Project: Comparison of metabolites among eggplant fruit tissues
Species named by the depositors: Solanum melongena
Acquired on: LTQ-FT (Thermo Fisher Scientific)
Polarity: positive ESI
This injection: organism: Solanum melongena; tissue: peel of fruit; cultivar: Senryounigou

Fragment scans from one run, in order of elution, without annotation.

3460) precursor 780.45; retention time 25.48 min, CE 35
{"mz": [762.52, 472.30, 764.54, 763.56, 580.50, 761.47, 760.46, 471.33, 473.41, 455.38, 530.34, 470.65, 692.63, 581.48, 746.60, 744.43, 765.60, 734.56, 745.56, 690.55, 454.49, 582.39, 532.36, 382.14, 563.45, 709.58, 691.55, 693.50, 453.49, 456.37, 443.43, 552.60, 711.46, 383.31, 442.52, 736.56],
 "intensity": [100, 99, 85, 84, 60, 39, 38, 33, 31, 20, 17, 16, 14, 13, 13, 12, 11, 11, 11, 10, 9, 9, 8, 7, 7, 6, 6, 5, 5, 5, 5, 5, 5, 4, 4, 4]}

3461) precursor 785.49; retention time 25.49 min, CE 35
{"mz": [766.56, 767.56, 765.68, 768.58, 545.36, 546.48, 749.51, 532.48, 473.32, 563.50, 222.22, 514.49, 474.51, 531.44, 533.61, 748.67, 472.27, 528.50, 747.61, 515.44, 527.63, 769.71],
 "intensity": [100, 54, 34, 14, 12, 5, 5, 5, 5, 4, 4, 3, 3, 3, 3, 3, 3, 2, 2, 2, 2, 2]}

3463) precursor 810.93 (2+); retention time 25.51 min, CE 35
{"mz": [736.61, 680.13, 737.54, 1164.57, 1165.59, 788.76, 722.67, 666.57, 681.11, 1221.60, 787.90, 793.51, 1065.52, 665.86, 727.45, 1222.72, 994.53, 1066.50, 794.30, 671.24, 1166.60, 723.58, 995.64, 308.40, 728.27, 1067.63, 792.80, 456.25, 538.41, 1137.62, 729.05, 780.60, 789.83, 439.08],
 "intensity": [100, 69, 20, 19, 17, 15, 14, 12, 12, 11, 11, 11, 10, 9, 8, 7, 6, 5, 4, 4, 3, 3, 3, 3, 3, 3, 3, 2, 2, 2, 2, 2, 2, 2]}

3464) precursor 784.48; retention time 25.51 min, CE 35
{"mz": [766.55, 764.54, 767.50, 765.52, 530.45, 471.41, 473.31, 768.52, 545.39, 472.32, 514.40, 532.46, 531.43, 474.31, 602.50, 563.48, 546.43, 749.55, 747.62, 746.51, 603.59, 533.47, 748.61, 528.59, 222.29, 529.80, 620.52],
 "intensity": [100, 45, 41, 27, 19, 10, 10, 9, 8, 8, 8, 7, 6, 5, 5, 4, 4, 4, 4, 3, 3, 3, 3, 3, 3, 3, 2]}

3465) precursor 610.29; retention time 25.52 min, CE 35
{"mz": [397.26, 448.27, 577.30, 398.29, 449.30, 436.14, 195.09, 365.23, 368.33, 236.25, 578.31, 591.37, 399.42, 592.43, 366.32, 450.35, 434.30, 593.44, 174.23, 579.29, 395.34],
 "intensity": [100, 95, 24, 22, 20, 14, 13, 12, 10, 7, 6, 5, 5, 4, 4, 4, 3, 3, 3, 3, 2]}

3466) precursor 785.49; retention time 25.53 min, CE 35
{"mz": [766.55, 767.57, 765.65, 768.51, 545.53, 531.45, 473.37, 532.45, 749.50, 530.35, 471.46, 748.61, 563.59, 769.76, 472.37, 546.48, 750.54, 222.11, 528.71, 747.35, 293.27, 533.50, 584.79, 474.42, 514.52],
 "intensity": [100, 54, 38, 12, 12, 9, 8, 6, 6, 5, 5, 4, 4, 4, 4, 4, 3, 3, 2, 2, 2, 2, 2, 2, 2]}

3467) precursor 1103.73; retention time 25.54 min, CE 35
{"mz": [665.32, 666.35, 1043.44, 1083.62, 1044.47, 647.38, 892.59, 485.33, 834.54, 607.41, 667.28, 486.33, 1084.61, 1045.54, 648.38, 891.88, 608.38, 745.48, 339.29, 859.49, 632.49, 1085.77, 536.31, 893.51, 746.52, 970.15, 487.43, 504.31, 598.41, 514.28, 988.60, 391.33, 833.56, 649.44, 668.43, 609.41],
 "intensity": [100, 45, 38, 35, 28, 27, 16, 15, 12, 12, 10, 10, 8, 8, 8, 7, 7, 7, 6, 6, 6, 5, 5, 5, 4, 4, 4, 4, 3, 3, 3, 3, 3, 3, 3, 2]}

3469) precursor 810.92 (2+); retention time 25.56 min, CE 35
{"mz": [736.62, 680.05, 1164.56, 737.59, 722.62, 665.88, 1165.59, 788.62, 787.96, 666.81, 1221.61, 793.19, 1065.47, 727.67, 680.91, 1066.58, 994.59, 1222.60, 1166.78, 723.68, 794.08, 308.11, 456.32, 738.36, 1223.69, 681.73, 421.42, 538.41],
 "intensity": [100, 63, 23, 20, 19, 14, 14, 10, 10, 9, 8, 8, 7, 6, 6, 6, 6, 5, 5, 4, 3, 3, 3, 2, 2, 2, 2, 2]}

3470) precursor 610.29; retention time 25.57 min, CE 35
{"mz": [397.32, 448.25, 449.29, 398.25, 577.33, 195.13, 365.20, 436.31, 368.18, 578.35, 236.29, 592.41, 366.26, 396.43, 450.28, 591.41, 395.33, 399.31, 434.37, 437.28, 593.51, 336.27, 174.19],
 "intensity": [100, 93, 23, 21, 18, 15, 15, 12, 10, 7, 7, 5, 5, 5, 4, 3, 3, 3, 3, 3, 2, 2, 2]}

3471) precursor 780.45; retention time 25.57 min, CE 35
{"mz": [764.51, 471.41, 472.37, 762.45, 765.48, 766.57, 530.40, 763.46, 473.33, 454.40, 470.60, 746.48, 532.36, 455.35, 222.22, 531.41, 744.54, 561.53, 745.53, 767.70, 580.56, 514.45, 578.31, 748.28, 453.56, 692.35, 469.53, 545.51, 528.48, 693.58, 654.47, 673.57, 443.29, 747.45, 255.43, 563.53],
 "intensity": [100, 83, 77, 71, 62, 54, 47, 44, 20, 18, 14, 13, 11, 11, 10, 9, 9, 9, 8, 6, 6, 5, 5, 5, 5, 5, 5, 5, 5, 4, 4, 4, 4, 4, 3, 3]}

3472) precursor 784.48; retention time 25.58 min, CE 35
{"mz": [764.55, 766.50, 765.60, 471.29, 530.37, 767.57, 473.38, 472.32, 532.47, 531.44, 454.24, 561.46, 693.50, 746.45, 545.41, 768.77, 747.50, 653.93, 748.49, 602.47, 509.66, 222.21, 514.39, 582.67, 533.61, 474.37, 654.60, 620.69, 736.58, 455.50, 749.46, 562.54, 711.45, 585.53, 310.37, 546.52],
 "intensity": [100, 76, 71, 67, 46, 41, 22, 19, 15, 14, 14, 9, 9, 9, 7, 7, 7, 7, 7, 6, 6, 5, 5, 5, 4, 4, 4, 4, 3, 3, 3, 3, 3, 3, 3, 3]}

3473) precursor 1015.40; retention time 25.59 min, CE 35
{"mz": [787.30, 805.37, 786.61, 979.22, 804.50, 785.34, 769.23, 803.33, 822.45, 741.41, 630.76, 996.80, 595.38, 761.45, 823.44, 612.97, 611.49, 776.98, 759.31, 788.35, 806.31, 961.22, 723.23, 997.49, 820.89, 549.31, 585.18, 577.43, 760.54, 968.75, 447.26, 539.44, 936.98, 629.45, 521.54, 691.62],
 "intensity": [100, 52, 50, 40, 33, 27, 22, 19, 15, 10, 10, 9, 9, 9, 8, 7, 6, 6, 6, 5, 5, 5, 5, 5, 5, 5, 5, 4, 4, 4, 4, 4, 4, 4, 4, 4]}

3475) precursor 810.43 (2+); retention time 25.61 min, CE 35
{"mz": [736.35, 737.12, 680.12, 666.17, 1164.58, 722.59, 681.10, 1165.58, 788.66, 787.92, 1221.57, 1065.53, 793.65, 1166.59, 728.18, 1222.59, 1066.55, 994.63, 723.71, 792.75, 780.52, 738.08, 667.04, 308.26, 1181.75, 789.42, 995.58, 713.71, 672.15, 1223.60, 421.26, 795.21, 439.43, 456.33, 626.50, 538.39],
 "intensity": [100, 94, 94, 29, 28, 22, 21, 17, 14, 13, 13, 13, 12, 9, 8, 8, 8, 7, 7, 7, 5, 5, 5, 5, 4, 4, 4, 4, 4, 3, 3, 3, 3, 3, 3, 2]}

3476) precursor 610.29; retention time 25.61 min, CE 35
{"mz": [397.22, 448.24, 398.25, 449.21, 577.31, 195.14, 436.24, 365.26, 368.30, 578.31, 236.27, 592.37, 366.36, 593.43, 437.23, 450.17, 399.35, 591.46, 369.32, 579.36, 404.29, 395.45, 434.34, 224.29],
 "intensity": [100, 91, 24, 23, 20, 14, 13, 13, 9, 9, 8, 5, 4, 4, 4, 3, 3, 3, 2, 2, 2, 2, 2, 2]}

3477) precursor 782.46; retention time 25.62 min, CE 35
{"mz": [762.55, 764.50, 472.30, 763.63, 765.50, 471.27, 766.51, 454.16, 654.48, 530.48, 561.43, 746.53, 744.58, 693.49, 473.35, 745.48, 692.45, 455.23, 767.65, 544.43, 531.54, 562.40, 747.51, 532.51, 655.37, 580.41, 222.23, 737.71, 469.71, 578.55, 545.46, 582.36, 710.77, 709.38, 382.65, 333.23],
 "intensity": [100, 93, 74, 71, 70, 68, 30, 25, 21, 19, 17, 16, 14, 13, 12, 12, 12, 11, 8, 8, 8, 8, 8, 7, 7, 7, 7, 6, 6, 5, 5, 5, 5, 4, 4, 4]}

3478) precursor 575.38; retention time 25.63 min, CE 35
{"mz": [543.37, 544.35, 526.41, 557.37, 558.48, 525.32, 556.47, 435.27, 411.39, 527.51, 555.58],
 "intensity": [100, 40, 7, 6, 6, 4, 4, 3, 3, 3, 2]}

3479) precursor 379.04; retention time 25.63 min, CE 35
{"mz": [310.01, 312.15, 311.21],
 "intensity": [100, 27, 16]}

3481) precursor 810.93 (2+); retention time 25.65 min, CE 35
{"mz": [736.66, 680.12, 1164.61, 737.58, 666.12, 722.66, 1165.60, 788.68, 793.61, 681.11, 1065.49, 1221.60, 787.92, 1222.67, 727.56, 994.54, 723.69, 667.13, 1166.59, 1066.59, 308.30, 1223.80, 792.72, 538.45],
 "intensity": [100, 56, 20, 19, 15, 14, 12, 11, 10, 9, 9, 8, 8, 6, 6, 5, 5, 4, 4, 3, 3, 3, 2, 2]}

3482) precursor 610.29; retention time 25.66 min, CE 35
{"mz": [397.27, 448.25, 398.31, 577.39, 449.27, 195.22, 436.32, 365.23, 368.40, 236.16, 578.40, 592.35, 224.23, 366.38, 593.45, 450.41, 369.32, 437.32, 395.52, 380.26, 399.44, 591.18, 336.30, 174.26, 367.65],
 "intensity": [100, 100, 24, 24, 20, 17, 14, 11, 9, 8, 8, 8, 6, 5, 5, 4, 4, 4, 3, 3, 3, 3, 2, 2, 2]}

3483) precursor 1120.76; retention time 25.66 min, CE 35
{"mz": [1102.40, 1044.47, 665.40, 666.35, 1084.70, 1101.26, 1045.68, 647.18, 667.39, 1037.67, 1043.29, 1103.15, 800.11, 1085.70, 893.56, 486.47, 765.95, 801.43, 503.99, 835.56, 427.80, 765.25, 892.14, 909.16, 745.92, 1094.86, 536.00, 648.49, 570.49, 879.75, 745.07, 537.45, 851.36, 1098.08, 965.60, 736.51],
 "intensity": [100, 49, 42, 41, 29, 12, 12, 11, 11, 9, 9, 9, 8, 7, 7, 7, 6, 6, 6, 5, 5, 5, 5, 5, 5, 5, 4, 4, 4, 3, 3, 3, 3, 3, 3, 3]}

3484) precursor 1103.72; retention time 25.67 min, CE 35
{"mz": [665.32, 666.36, 1043.40, 1083.59, 647.39, 1044.48, 485.32, 892.48, 486.29, 607.36, 1084.59, 1045.47, 667.40, 648.42, 1085.69, 632.29, 893.47, 891.62, 487.43, 339.25, 598.41, 874.48, 859.50, 745.60, 608.39, 391.47, 834.37, 504.19, 515.24, 860.47, 536.27, 514.24, 649.44, 633.34],
 "intensity": [100, 37, 36, 22, 21, 21, 14, 13, 12, 11, 10, 9, 9, 8, 5, 5, 5, 4, 4, 4, 4, 4, 4, 3, 3, 3, 3, 3, 3, 3, 3, 3, 2, 2]}

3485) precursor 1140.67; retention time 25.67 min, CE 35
{"mz": [1081.63, 1082.69, 1121.69, 1122.67, 1083.73, 1123.64, 1010.82, 1053.67, 1124.69, 1112.87, 914.59, 1011.84, 1084.72, 879.56],
 "intensity": [100, 47, 34, 26, 16, 7, 4, 4, 4, 3, 2, 2, 2, 2]}

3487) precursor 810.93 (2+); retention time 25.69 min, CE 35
{"mz": [736.63, 679.84, 737.56, 680.45, 1164.59, 722.64, 666.17, 788.18, 1165.61, 681.11, 1065.54, 1221.63, 1222.59, 728.00, 793.34, 789.09, 794.29, 723.49, 1066.65, 994.42, 1166.74, 308.35, 671.07, 1223.66, 456.30, 667.20, 713.87, 738.46, 1137.76],
 "intensity": [100, 39, 28, 24, 24, 19, 19, 16, 13, 12, 10, 8, 8, 6, 6, 6, 5, 5, 4, 4, 4, 3, 3, 3, 3, 2, 2, 2, 2]}

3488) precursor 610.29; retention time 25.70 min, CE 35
{"mz": [397.30, 448.28, 577.30, 449.31, 398.36, 195.12, 365.28, 592.42, 436.21, 368.31, 578.39, 236.24, 450.35, 591.31, 399.32, 366.32, 593.37, 192.30, 224.28, 336.29, 434.42, 174.20],
 "intensity": [100, 92, 30, 27, 23, 17, 13, 12, 10, 9, 7, 7, 5, 4, 4, 4, 4, 3, 2, 2, 2, 2]}

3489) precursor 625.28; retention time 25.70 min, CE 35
{"mz": [607.33, 413.26, 608.37, 395.32, 593.30, 411.17, 414.30, 381.34, 412.31, 363.24, 594.39, 396.25, 609.34, 324.27, 450.41, 448.25, 382.30, 321.21, 591.41, 368.35],
 "intensity": [100, 42, 35, 17, 16, 11, 10, 7, 4, 3, 3, 3, 3, 3, 3, 2, 2, 2, 2, 2]}

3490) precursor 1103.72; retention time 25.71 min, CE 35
{"mz": [665.37, 1043.39, 666.36, 647.42, 1083.73, 1044.45, 892.34, 485.29, 1084.79, 607.43, 648.48, 486.34, 667.22, 339.26, 536.02, 504.33, 514.42, 632.40, 875.37, 893.45, 1085.64, 391.26, 745.30, 649.51, 1045.50, 746.56, 834.59, 633.42, 372.27, 598.45, 487.38, 988.59, 835.43, 891.48],
 "intensity": [100, 38, 27, 26, 16, 14, 13, 11, 10, 10, 8, 8, 8, 6, 5, 5, 5, 5, 5, 4, 4, 4, 3, 3, 3, 3, 3, 3, 3, 3, 2, 2, 2, 2]}

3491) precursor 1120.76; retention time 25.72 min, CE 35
{"mz": [1102.54, 666.49, 1101.56, 1044.55, 665.29, 893.02, 1084.76, 1043.28, 486.42, 731.41, 1016.02, 969.27, 1103.40, 1100.73, 860.23, 648.40, 647.51, 801.05, 577.71, 778.95, 1071.46, 913.64, 964.76, 747.04, 415.30, 570.75, 737.95, 487.55, 457.32, 990.23, 340.39],
 "intensity": [100, 51, 43, 41, 40, 17, 16, 9, 9, 8, 7, 7, 7, 5, 5, 5, 5, 4, 4, 4, 4, 4, 4, 3, 3, 3, 3, 3, 2, 2, 2]}

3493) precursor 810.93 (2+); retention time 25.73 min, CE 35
{"mz": [736.68, 679.83, 680.61, 1164.58, 737.57, 666.13, 788.10, 722.70, 1165.63, 1065.52, 1221.65, 727.72, 793.62, 1222.66, 681.50, 667.07, 728.62, 1166.66, 789.08, 792.85, 1066.54, 994.43, 308.28, 602.58, 723.45],
 "intensity": [100, 35, 29, 20, 19, 18, 14, 13, 12, 11, 10, 8, 7, 6, 5, 5, 4, 4, 4, 3, 3, 3, 3, 2, 2]}

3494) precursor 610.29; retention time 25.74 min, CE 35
{"mz": [397.25, 448.28, 449.30, 577.36, 398.34, 436.25, 195.08, 365.21, 368.26, 592.38, 236.28, 578.34, 593.40, 366.31, 399.41, 224.33, 395.37, 434.29, 450.32, 437.38, 591.40, 404.20, 174.20],
 "intensity": [100, 83, 25, 24, 24, 15, 15, 13, 10, 9, 9, 8, 4, 4, 4, 4, 3, 3, 3, 3, 3, 3, 2]}

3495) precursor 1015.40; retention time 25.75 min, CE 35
{"mz": [979.08, 805.03, 787.30, 759.07, 997.31, 786.62, 595.38, 741.01, 613.09, 776.98, 769.39, 785.36, 980.36, 631.08, 806.14, 788.26, 822.76, 803.23, 821.36, 585.26, 951.21, 998.60, 760.27, 823.56, 441.29, 961.29, 531.15, 515.24, 794.87, 567.09, 713.62, 614.28, 431.24, 996.01, 511.68, 742.22],
 "intensity": [100, 87, 86, 75, 42, 40, 39, 29, 24, 23, 21, 17, 17, 16, 14, 11, 10, 10, 10, 8, 8, 8, 7, 7, 7, 6, 5, 5, 5, 5, 4, 4, 4, 4, 4, 4]}

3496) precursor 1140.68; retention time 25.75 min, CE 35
{"mz": [1081.64, 1082.73, 1121.65, 1122.63, 1083.78, 1123.76, 1084.51, 1010.59, 1053.95, 1011.70, 879.78, 1124.97],
 "intensity": [100, 61, 30, 23, 16, 14, 8, 7, 5, 4, 3, 2]}

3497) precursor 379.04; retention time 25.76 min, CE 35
{"mz": [310.00, 312.03, 311.06],
 "intensity": [100, 27, 13]}

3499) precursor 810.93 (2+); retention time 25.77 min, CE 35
{"mz": [736.67, 680.08, 1164.62, 788.11, 722.60, 737.61, 666.63, 681.10, 665.86, 1165.60, 1065.67, 1221.66, 793.62, 727.74, 1222.76, 723.67, 1066.58, 994.52, 792.74, 794.57, 1166.54, 308.18, 789.11, 728.52, 538.49, 1223.76, 1067.63],
 "intensity": [100, 58, 20, 17, 16, 13, 12, 10, 10, 9, 9, 8, 7, 6, 6, 6, 5, 5, 4, 3, 3, 3, 3, 3, 2, 2, 2]}

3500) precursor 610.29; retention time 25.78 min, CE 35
{"mz": [397.26, 448.31, 398.37, 449.28, 577.32, 195.14, 365.22, 436.26, 368.25, 578.39, 592.30, 236.29, 593.34, 450.26, 366.18, 174.21, 594.40, 591.34, 399.40, 224.18, 434.25, 413.44, 336.32, 337.28, 395.59, 348.38],
 "intensity": [100, 92, 26, 23, 22, 16, 13, 11, 11, 10, 8, 7, 6, 4, 4, 4, 3, 3, 3, 3, 3, 3, 2, 2, 2, 2]}

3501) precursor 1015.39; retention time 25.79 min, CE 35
{"mz": [979.20, 805.13, 787.20, 759.02, 631.21, 741.15, 613.45, 997.59, 776.80, 806.33, 980.23, 769.24, 996.99, 595.39, 823.11, 760.25, 705.34, 723.24, 577.26, 585.27, 785.07, 691.70, 575.47, 788.22, 614.35, 401.35, 808.32, 821.82, 978.60, 777.43, 441.39, 803.30, 403.29, 742.26, 924.11, 999.60],
 "intensity": [100, 96, 83, 47, 27, 27, 25, 17, 15, 14, 13, 13, 12, 12, 11, 10, 8, 6, 6, 6, 6, 6, 5, 5, 5, 5, 5, 5, 5, 5, 5, 5, 4, 4, 4, 4]}

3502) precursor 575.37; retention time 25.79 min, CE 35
{"mz": [543.40, 544.42, 526.45, 557.47, 525.41, 411.45, 558.46, 556.35, 437.36, 455.39, 524.65, 541.42, 413.32, 527.50, 559.49, 555.36, 508.47, 523.35, 412.42, 436.41, 507.39],
 "intensity": [100, 33, 10, 9, 7, 7, 6, 6, 6, 4, 3, 3, 3, 3, 3, 3, 3, 2, 2, 2, 2]}

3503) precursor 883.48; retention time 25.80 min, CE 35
{"mz": [429.27, 411.21, 865.53, 591.22, 737.46, 393.41, 866.41, 804.77, 573.46, 858.37, 809.46, 842.65, 724.46, 786.68, 619.22, 864.38, 355.30, 315.49, 555.43, 867.50, 719.74, 375.27, 319.14, 383.55, 592.67, 576.99, 559.64, 683.64, 827.63, 743.02, 649.28, 563.80, 574.57, 411.85, 485.98, 412.60],
 "intensity": [100, 99, 74, 54, 45, 41, 25, 20, 17, 15, 13, 13, 13, 13, 9, 9, 8, 7, 7, 7, 6, 6, 5, 5, 4, 4, 4, 4, 4, 4, 4, 4, 4, 4, 4, 4]}

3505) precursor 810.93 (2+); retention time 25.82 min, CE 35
{"mz": [736.34, 736.96, 679.88, 680.54, 1164.58, 737.57, 722.68, 665.94, 1165.57, 666.63, 1221.60, 793.66, 788.70, 787.95, 1222.63, 1065.45, 727.78, 1066.56, 792.72, 994.50, 723.60, 995.58, 681.54, 1166.61, 308.28, 1223.69, 538.38, 794.53, 728.74, 421.24, 778.89, 672.16, 456.38, 671.25, 439.40, 1136.64],
 "intensity": [100, 66, 53, 48, 30, 28, 23, 18, 17, 15, 15, 14, 13, 13, 11, 10, 8, 7, 7, 7, 6, 6, 5, 5, 4, 4, 3, 3, 3, 3, 3, 2, 2, 2, 2, 2]}

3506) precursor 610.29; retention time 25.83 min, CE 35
{"mz": [397.20, 448.19, 398.34, 449.26, 577.34, 195.20, 436.17, 592.49, 368.32, 365.25, 578.31, 591.40, 236.27, 593.55, 366.37, 174.14, 434.32, 437.38, 399.38, 224.12, 450.22, 395.48, 354.33, 192.21, 413.26],
 "intensity": [100, 88, 26, 20, 19, 17, 12, 10, 9, 9, 7, 7, 6, 5, 4, 4, 3, 3, 3, 3, 3, 3, 2, 2, 2]}

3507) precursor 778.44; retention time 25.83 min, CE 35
{"mz": [760.57, 761.58, 762.52, 690.38, 487.30, 486.30, 691.43, 763.54, 468.28, 488.24, 469.31, 470.32, 578.38, 743.37, 742.45, 752.63, 706.68, 744.47, 580.48, 707.62, 689.37, 709.54, 472.34, 692.44, 489.31, 412.36, 745.58, 471.03, 451.21, 681.57, 703.71, 724.76, 645.42, 674.39, 758.88, 632.79],
 "intensity": [100, 89, 64, 56, 55, 40, 31, 19, 14, 14, 14, 12, 11, 10, 8, 7, 6, 6, 6, 5, 5, 5, 5, 5, 4, 4, 4, 4, 4, 4, 4, 3, 3, 3, 3, 3]}
